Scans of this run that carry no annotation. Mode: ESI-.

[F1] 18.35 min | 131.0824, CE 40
57.0344 [7]; 59.0135 [15]; 70.0299 [5]; 71.0138 [6]; 73.0294 [15]; 75.0088 [9]; 85.0295 [7]; 85.0658 [10]; 87.0451 [15]; 88.0405 [10];
89.0244 [6]; 99.0086 [6]; 101.0244 [10]; 113.0248 [6]; 113.0354 [10]; 114.0194 [14]; 131.0822 [100]

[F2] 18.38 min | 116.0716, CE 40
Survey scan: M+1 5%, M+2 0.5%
101.6779 [2]; 116.0715 [100]

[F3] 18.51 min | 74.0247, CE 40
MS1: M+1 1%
50.1288 [1]; 50.4183 [1]; 74.0246 [100]

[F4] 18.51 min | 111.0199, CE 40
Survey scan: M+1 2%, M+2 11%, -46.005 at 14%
86.9255 [2]; 89.8949 [2]; 111.0198 [100]

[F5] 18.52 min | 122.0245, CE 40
61.9881 [25]; 73.8878 [14]; 94.0299 [30]; 122.0244 [100]

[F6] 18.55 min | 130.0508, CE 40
88.0403 [100]

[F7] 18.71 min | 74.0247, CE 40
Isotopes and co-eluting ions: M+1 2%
56.2694 [1]; 62.2905 [1]; 74.0247 [100]

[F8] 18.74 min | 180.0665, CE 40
59.0136 [100]; 60.0170 [18]; 71.0138 [4]; 72.0091 [14]; 89.0245 [6]; 93.0345 [11]; 96.9694 [4]; 101.0242 [4]; 119.0500 [24]; 163.0400 [44];
180.0669 [29]

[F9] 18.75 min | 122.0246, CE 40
61.9882 [22]; 94.0296 [37]; 110.0413 [19]; 122.0246 [100]

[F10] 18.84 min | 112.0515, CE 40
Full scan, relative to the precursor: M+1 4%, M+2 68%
68.9956 [10]; 112.0515 [100]

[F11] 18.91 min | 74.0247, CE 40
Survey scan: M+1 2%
54.2316 [1]; 64.3980 [1]; 74.0247 [100]

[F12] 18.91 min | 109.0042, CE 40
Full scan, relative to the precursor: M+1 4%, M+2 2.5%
55.3796 [59]; 67.0188 [100]; 97.2243 [73]

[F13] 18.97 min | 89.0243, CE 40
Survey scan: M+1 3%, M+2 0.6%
55.7136 [1]; 71.0139 [2]; 78.0661 [2]; 85.5350 [2]; 89.0243 [100]

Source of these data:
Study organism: Homo sapiens
Acquired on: Thermo Q Exactive Plus Orbitrap
Sample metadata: chromatography: HILIC; Water''s Xbridge amide (100 x 3mm, 3.5 um); material: Brain
Study: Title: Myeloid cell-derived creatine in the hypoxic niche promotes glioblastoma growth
